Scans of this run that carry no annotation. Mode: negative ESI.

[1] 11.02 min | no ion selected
749.09 <100>
778.00 <74>
380.12 <64>
303.39 <62>
338.74 <62>
418.83 <62>
806.00 <62>
314.92 <43>
514.25 <36>
689.63 <36>
358.95 <33>
367.67 <33>
404.82 <33>
398.74 <29>
488.00 <29>
374.82 <24>
532.00 <24>
500.00 <21>
454.00 <19>
318.64 <12>
322.64 <12>
560.36 <12>
350.29 <7>
711.29 <7>

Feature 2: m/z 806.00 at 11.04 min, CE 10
409.20 <100>
255.22 <58>
805.86 <40>
391.22 <33>
461.99 <31>
641.97 <24>
785.96 <22>
313.00 <21>
391.98 <21>
657.88 <21>
765.92 <21>
153.13 <20>
681.88 <20>
495.88 <18>
514.35 <18>
517.97 <18>
408.98 <18>
593.97 <18>
447.88 <17>
787.89 <16>
430.03 <15>
327.27 <14>
421.93 <14>
448.90 <13>
469.75 <13>
540.03 <13>
535.93 <12>
572.10 <12>
579.96 <12>
355.10 <11>
376.95 <11>
589.60 <11>
513.91 <10>
599.94 <10>
621.94 <10>
365.88 <10>

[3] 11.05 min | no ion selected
749.00 <100>
573.64 <74>
512.11 <49>
688.85 <48>
399.40 <44>
417.91 <43>
776.62 <38>
339.77 <36>
480.80 <31>
302.35 <30>
430.25 <25>
467.36 <23>
370.46 <21>
388.75 <18>
712.18 <16>
358.71 <15>
446.29 <15>
435.00 <13>
383.29 <11>
314.12 <10>
424.12 <10>
553.71 <10>
718.40 <10>
722.00 <10>
462.36 <8>
532.80 <7>
319.29 <5>
806.50 <3>

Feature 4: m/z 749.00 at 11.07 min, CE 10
478.93 <100>
748.90 <92>
689.35 <69>
504.97 <65>
648.90 <65>
588.88 <55>
494.95 <51>
628.92 <51>
253.21 <50>
424.96 <50>
416.91 <46>
373.16 <45>
460.89 <45>
426.99 <43>
432.97 <43>
320.94 <41>
500.98 <41>
528.91 <41>
227.15 <39>
445.04 <39>
545.01 <39>
542.89 <38>
497.01 <36>
352.92 <35>
689.06 <35>
728.94 <35>
419.02 <32>
608.94 <30>
354.95 <28>
393.05 <28>
337.05 <27>
420.94 <27>
441.01 <27>
476.90 <27>
524.87 <27>
560.86 <27>

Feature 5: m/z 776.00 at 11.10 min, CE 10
775.90 <100>
253.23 <55>
716.40 <51>
255.24 <35>
480.15 <31>
715.36 <31>
254.27 <27>
635.93 <27>
439.95 <26>
478.19 <25>
478.96 <23>
735.90 <23>
715.92 <22>
755.92 <19>
696.25 <18>
550.93 <18>
412.05 <17>
487.95 <17>
390.00 <16>
516.05 <16>
551.90 <16>
675.86 <16>
587.94 <15>
611.95 <15>
438.93 <15>
403.99 <14>
499.89 <14>
637.90 <14>
544.91 <13>
591.85 <13>
471.95 <13>
498.94 <13>
503.96 <13>
552.35 <13>
385.96 <12>
512.87 <12>

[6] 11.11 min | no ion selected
358.70 <100>
339.38 <44>
530.90 <35>
749.07 <29>
372.00 <24>
778.64 <24>
399.00 <22>
449.00 <21>
303.67 <19>
479.40 <17>
491.00 <17>
378.43 <15>
688.57 <14>
432.00 <12>
453.00 <12>
326.00 <11>
404.60 <8>
499.40 <8>
811.85 <7>
426.20 <6>

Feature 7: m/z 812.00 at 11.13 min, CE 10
811.87 <100>
791.92 <69>
304.38 <61>
539.96 <54>
771.89 <49>
347.01 <40>
432.97 <38>
751.90 <36>
528.10 <32>
627.81 <32>
731.90 <32>
579.97 <31>
692.05 <30>
535.95 <26>
671.95 <26>
711.86 <26>
543.92 <25>
390.91 <24>
470.89 <24>
313.10 <22>
342.95 <22>
443.90 <22>
463.90 <22>
488.06 <21>
440.00 <20>
454.97 <20>
620.06 <20>
687.85 <19>
512.14 <18>
548.92 <18>
608.07 <18>
610.89 <18>
303.19 <16>
560.05 <15>
590.00 <15>
599.80 <15>

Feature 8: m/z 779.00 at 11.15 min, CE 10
534.90 <100>
778.95 <93>
718.85 <81>
738.89 <72>
554.93 <68>
319.16 <67>
614.88 <61>
758.85 <60>
428.89 <59>
594.90 <58>
514.93 <56>
570.89 <55>
510.95 <52>
592.87 <52>
574.89 <51>
678.95 <50>
495.00 <44>
358.99 <42>
634.94 <41>
532.86 <39>
474.92 <38>
438.96 <36>
345.10 <34>
361.17 <34>
531.00 <34>
760.96 <34>
630.88 <33>
391.00 <30>
400.91 <30>
490.86 <27>
396.03 <26>
544.86 <25>
572.91 <25>
394.99 <24>
424.92 <24>
298.94 <23>

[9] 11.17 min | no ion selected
405.05 <100>
761.70 <63>
778.27 <55>
644.33 <45>
522.00 <42>
749.32 <35>
353.78 <34>
321.00 <32>
386.50 <25>
301.18 <22>
336.00 <18>
532.18 <18>
802.00 <18>
314.71 <14>
358.83 <14>
810.78 <11>
326.60 <9>
342.50 <9>
370.50 <9>
492.36 <8>
859.15 <8>
390.50 <6>
592.80 <6>
722.71 <5>

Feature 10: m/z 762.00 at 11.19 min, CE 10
761.91 <100>
762.36 <58>
741.91 <47>
701.89 <46>
715.45 <37>
457.99 <35>
577.95 <35>
405.19 <32>
661.91 <31>
303.21 <30>
581.95 <29>
477.91 <28>
641.89 <28>
557.91 <28>
507.95 <27>
563.51 <25>
621.89 <24>
721.91 <23>
517.91 <23>
537.88 <21>
681.91 <21>
370.05 <20>
448.89 <20>
443.88 <19>
329.99 <18>
387.27 <17>
334.03 <17>
601.96 <17>
617.92 <17>
441.95 <16>
657.91 <16>
575.90 <16>
459.97 <15>
489.90 <15>
509.93 <15>
615.92 <15>

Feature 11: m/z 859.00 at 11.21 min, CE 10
859.38 <100>
172.07 <50>
391.15 <31>
305.24 <30>
858.84 <22>
340.99 <18>
798.49 <15>
419.19 <13>
630.94 <13>
380.96 <13>
553.22 <13>
538.88 <12>
572.82 <12>
574.95 <12>
316.96 <11>
410.95 <9>
632.88 <9>
634.95 <9>
494.98 <9>
551.11 <9>
554.88 <9>
779.05 <9>
678.88 <8>
333.25 <8>
371.00 <8>
638.83 <8>
414.89 <8>
588.93 <7>
648.84 <7>
672.85 <7>
325.06 <7>
348.95 <7>
438.97 <7>
514.96 <7>
504.91 <6>
570.83 <6>

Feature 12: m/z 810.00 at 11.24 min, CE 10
809.94 <100>
789.89 <87>
709.90 <63>
303.27 <59>
749.91 <57>
666.04 <54>
497.91 <46>
769.98 <46>
505.90 <43>
578.04 <43>
669.96 <43>
308.08 <39>
689.93 <39>
549.90 <37>
565.99 <37>
586.00 <36>
563.86 <34>
729.83 <34>
394.95 <33>
437.18 <33>
303.53 <31>
539.86 <30>
307.05 <27>
525.88 <27>
731.93 <27>
725.99 <25>
450.01 <24>
637.92 <24>
537.92 <23>
411.03 <22>
430.88 <20>
555.92 <20>
349.19 <19>
387.04 <19>
467.96 <19>
595.92 <19>

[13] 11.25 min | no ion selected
358.73 <100>
777.63 <92>
688.94 <86>
532.00 <56>
806.38 <44>
793.25 <42>
454.31 <39>
319.25 <33>
702.00 <33>
748.82 <28>
418.80 <22>
322.88 <17>
335.15 <14>
598.00 <11>
853.20 <11>
379.50 <8>
431.71 <8>
446.50 <6>

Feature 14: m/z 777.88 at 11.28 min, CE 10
377.35 <100>
777.91 <75>
757.90 <40>
657.89 <38>
303.19 <26>
385.96 <26>
440.91 <26>
717.93 <22>
633.85 <22>
613.89 <21>
737.95 <21>
589.93 <21>
439.27 <18>
304.29 <18>
474.02 <18>
254.29 <17>
379.99 <17>
381.90 <17>
594.28 <17>
434.88 <16>
569.94 <16>
311.07 <16>
490.21 <16>
255.23 <15>
368.98 <15>
577.91 <15>
513.92 <14>
465.96 <14>
402.28 <14>
487.98 <14>
517.93 <14>
438.04 <13>
409.95 <13>
355.00 <12>
491.20 <12>
553.92 <12>

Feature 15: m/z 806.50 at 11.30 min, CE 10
409.19 <100>
391.15 <49>
463.15 <47>
255.24 <34>
582.89 <34>
719.32 <32>
303.23 <31>
746.41 <31>
372.15 <29>
380.10 <29>
766.88 <28>
806.85 <28>
301.04 <22>
504.89 <22>
508.26 <22>
409.35 <20>
618.85 <19>
153.00 <17>
806.37 <17>
327.29 <16>
399.04 <16>
682.89 <16>
315.88 <15>
326.96 <15>
442.94 <15>
542.86 <15>
543.09 <15>
657.98 <15>
686.90 <14>
347.10 <13>
418.23 <13>
526.80 <13>
610.90 <13>
380.96 <11>
521.02 <11>
524.90 <11>

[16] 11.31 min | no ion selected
301.27 <100>
322.21 <98>
787.22 <92>
775.46 <69>
359.02 <67>
405.24 <47>
386.57 <37>
831.00 <35>
379.50 <31>
508.88 <27>
370.43 <20>
399.62 <20>
740.00 <18>
363.00 <16>
446.75 <16>
490.75 <16>
805.25 <16>
853.00 <16>
314.88 <12>
339.44 <12>
341.78 <12>
411.40 <12>
694.50 <12>
532.36 <10>
568.20 <8>
705.00 <8>
732.00 <8>
620.71 <6>

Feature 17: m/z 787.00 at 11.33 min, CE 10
786.87 <100>
746.91 <61>
787.34 <55>
319.08 <47>
502.97 <43>
542.88 <43>
472.92 <42>
522.97 <42>
602.86 <42>
622.95 <40>
448.89 <38>
492.99 <38>
726.90 <37>
462.97 <37>
706.95 <36>
686.85 <35>
513.00 <35>
606.92 <34>
538.90 <33>
536.94 <31>
540.91 <29>
544.96 <29>
582.88 <29>
378.95 <28>
490.92 <27>
766.86 <27>
444.85 <25>
505.01 <25>
504.06 <25>
343.05 <24>
520.96 <23>
534.90 <23>
646.87 <23>
458.91 <23>
498.96 <23>
642.91 <23>

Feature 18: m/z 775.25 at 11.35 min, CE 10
715.37 <100>
774.93 <60>
610.83 <47>
460.95 <42>
479.35 <40>
504.88 <38>
480.87 <36>
714.96 <36>
530.91 <34>
302.96 <31>
464.85 <30>
502.90 <29>
548.85 <29>
490.88 <27>
571.00 <26>
253.24 <25>
424.93 <25>
670.97 <25>
443.05 <23>
574.89 <21>
590.85 <21>
694.86 <21>
775.42 <21>
588.99 <19>
631.00 <19>
379.14 <18>
402.97 <18>
634.86 <18>
754.90 <17>
320.99 <16>
328.98 <16>
352.94 <16>
445.15 <16>
457.00 <16>
458.98 <16>
462.89 <16>

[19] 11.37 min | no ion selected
358.96 <100>
393.88 <73>
787.66 <70>
531.50 <65>
779.00 <65>
418.64 <62>
537.00 <57>
322.43 <54>
301.09 <49>
495.00 <49>
363.10 <43>
438.57 <27>
400.00 <22>
553.12 <16>
774.88 <16>
733.64 <14>
334.20 <11>
344.00 <11>
715.00 <11>
562.71 <8>

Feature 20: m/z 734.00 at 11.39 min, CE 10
733.91 <100>
570.02 <45>
673.93 <41>
734.34 <41>
693.85 <39>
713.94 <31>
301.02 <28>
590.01 <28>
634.04 <28>
653.88 <28>
172.18 <26>
373.05 <26>
435.95 <25>
509.90 <25>
562.10 <22>
429.94 <21>
593.95 <21>
614.03 <21>
370.05 <21>
632.01 <21>
406.94 <20>
413.84 <20>
505.95 <20>
489.90 <19>
315.01 <19>
449.90 <19>
517.96 <19>
438.92 <18>
604.00 <18>
628.05 <18>
470.13 <17>
606.00 <17>
355.06 <17>
440.96 <17>
112.93 <16>
359.99 <16>

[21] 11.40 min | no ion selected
320.78 <100>
634.00 <88>
805.10 <56>
657.00 <51>
852.09 <41>
358.67 <39>
379.40 <37>
335.12 <34>
471.11 <34>
314.89 <32>
718.89 <32>
418.71 <29>
302.43 <27>
747.78 <27>
362.43 <24>
553.67 <24>
398.71 <22>
672.58 <22>
388.75 <20>
406.00 <20>
414.00 <20>
602.00 <20>
430.60 <15>
528.40 <15>
691.60 <15>
502.15 <12>
346.00 <10>
456.20 <10>
775.29 <7>

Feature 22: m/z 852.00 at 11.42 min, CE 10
851.84 <100>
832.00 <82>
477.91 <76>
514.88 <76>
305.30 <49>
306.99 <49>
555.97 <47>
625.85 <47>
514.05 <44>
462.93 <42>
494.84 <42>
526.93 <40>
688.05 <40>
414.86 <33>
711.90 <33>
731.89 <31>
319.98 <29>
439.88 <29>
605.93 <27>
631.85 <27>
791.79 <27>
324.95 <24>
581.89 <24>
725.92 <24>
542.11 <22>
691.97 <22>
811.97 <22>
488.05 <20>
517.95 <20>
113.14 <18>
437.83 <18>
616.00 <18>
624.08 <18>
833.89 <18>
398.89 <13>
431.97 <13>

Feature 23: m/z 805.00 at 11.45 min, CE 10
540.91 <100>
407.06 <91>
804.89 <91>
394.98 <66>
784.88 <60>
786.85 <59>
341.03 <55>
580.93 <55>
113.03 <54>
442.93 <54>
620.99 <54>
704.86 <52>
496.90 <51>
534.93 <51>
560.90 <50>
640.90 <49>
600.91 <45>
396.99 <44>
492.94 <44>
480.93 <43>
373.05 <41>
420.90 <41>
764.90 <41>
565.15 <40>
325.06 <39>
338.93 <39>
384.92 <39>
472.99 <39>
522.89 <39>
389.02 <38>
578.92 <38>
438.92 <37>
335.05 <35>
368.99 <34>
390.99 <34>
363.01 <33>

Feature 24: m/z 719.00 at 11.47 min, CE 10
718.89 <100>
638.95 <68>
512.95 <64>
575.05 <47>
678.94 <47>
658.90 <43>
598.93 <39>
698.91 <39>
534.97 <36>
430.95 <32>
514.90 <31>
552.95 <30>
548.92 <29>
454.95 <25>
486.93 <25>
306.90 <25>
448.90 <25>
456.89 <24>
538.89 <24>
315.01 <24>
423.00 <24>
494.96 <24>
510.95 <23>
386.99 <22>
428.92 <21>
490.91 <21>
389.01 <20>
618.82 <20>
469.98 <19>
470.88 <19>
492.85 <19>
554.92 <18>
421.00 <18>
528.90 <18>
377.00 <17>
556.93 <17>

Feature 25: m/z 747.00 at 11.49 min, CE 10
746.97 <100>
542.94 <92>
706.90 <84>
563.02 <68>
419.21 <59>
606.97 <57>
482.94 <52>
492.95 <49>
505.05 <49>
602.90 <48>
480.96 <46>
466.93 <44>
502.96 <42>
462.99 <39>
390.89 <38>
458.91 <35>
561.01 <35>
388.97 <34>
410.93 <33>
498.88 <33>
726.97 <33>
368.95 <29>
557.01 <28>
354.10 <27>
364.90 <27>
412.90 <27>
438.87 <27>
457.95 <27>
495.01 <27>
514.89 <27>
432.93 <25>
456.87 <25>
500.89 <25>
666.88 <25>
335.02 <24>
414.95 <24>

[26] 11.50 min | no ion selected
358.93 <100>
318.50 <86>
322.83 <86>
607.25 <75>
801.64 <55>
791.00 <53>
484.69 <29>
713.67 <29>
718.00 <29>
762.60 <27>
385.00 <24>
412.82 <20>
533.17 <18>
301.09 <16>
406.00 <16>
381.40 <12>
399.44 <12>
419.40 <12>
686.36 <10>
836.33 <10>
372.20 <8>
676.00 <8>
340.71 <6>
739.71 <6>
850.71 <6>

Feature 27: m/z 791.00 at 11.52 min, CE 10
790.85 <100>
730.90 <81>
770.87 <81>
526.93 <75>
416.96 <62>
666.90 <53>
651.03 <49>
448.86 <47>
486.97 <47>
542.95 <45>
624.97 <42>
467.02 <40>
488.90 <39>
546.89 <38>
750.89 <36>
536.92 <34>
670.87 <34>
402.96 <32>
313.01 <31>
386.98 <31>
506.86 <31>
630.93 <31>
476.99 <30>
482.91 <30>
604.99 <30>
340.97 <29>
426.99 <29>
436.96 <27>
544.97 <27>
690.91 <27>
394.94 <26>
590.89 <26>
380.97 <25>
470.99 <25>
330.10 <23>
418.05 <23>

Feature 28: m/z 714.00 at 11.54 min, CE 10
713.94 <100>
465.96 <60>
415.99 <51>
518.01 <45>
546.01 <44>
554.02 <44>
613.97 <43>
416.99 <40>
541.96 <40>
593.85 <40>
589.91 <39>
418.10 <38>
653.89 <38>
673.83 <38>
693.94 <37>
529.97 <36>
633.89 <34>
490.01 <32>
429.96 <29>
484.89 <29>
368.04 <28>
572.00 <28>
482.00 <26>
316.00 <25>
457.95 <25>
478.18 <25>
382.02 <24>
533.93 <24>
324.06 <23>
484.04 <23>
550.03 <22>
595.91 <22>
359.91 <21>
485.86 <21>
509.93 <21>
449.95 <18>

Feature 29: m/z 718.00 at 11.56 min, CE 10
282.27 <100>
464.00 <2>
306.02 <1>
334.02 <1>
517.87 <1>

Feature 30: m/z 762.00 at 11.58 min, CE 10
255.21 <100>
327.25 <94>
452.17 <72>
283.20 <11>
255.51 <11>
452.55 <9>
229.25 <6>
309.25 <5>
303.22 <5>
715.41 <5>
387.21 <4>
452.88 <4>
507.89 <4>
761.64 <4>
434.19 <3>
403.04 <3>
473.97 <3>
267.29 <2>
413.95 <2>
449.89 <1>
670.84 <1>

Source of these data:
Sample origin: Mus musculus
Instrument: ABI Sciex 5500 QTrap
Method: precursor scan 255, negative mode, C18
Time: embryonic day 18.5
Material: embryonic eye lens
Genotype: Gpx4 knockout
Sample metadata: chromatography: Reversed phase; Thermo Accucore C18 (100 x 4.6mm, 2um); sample source: Eye lens tissue
Dataset: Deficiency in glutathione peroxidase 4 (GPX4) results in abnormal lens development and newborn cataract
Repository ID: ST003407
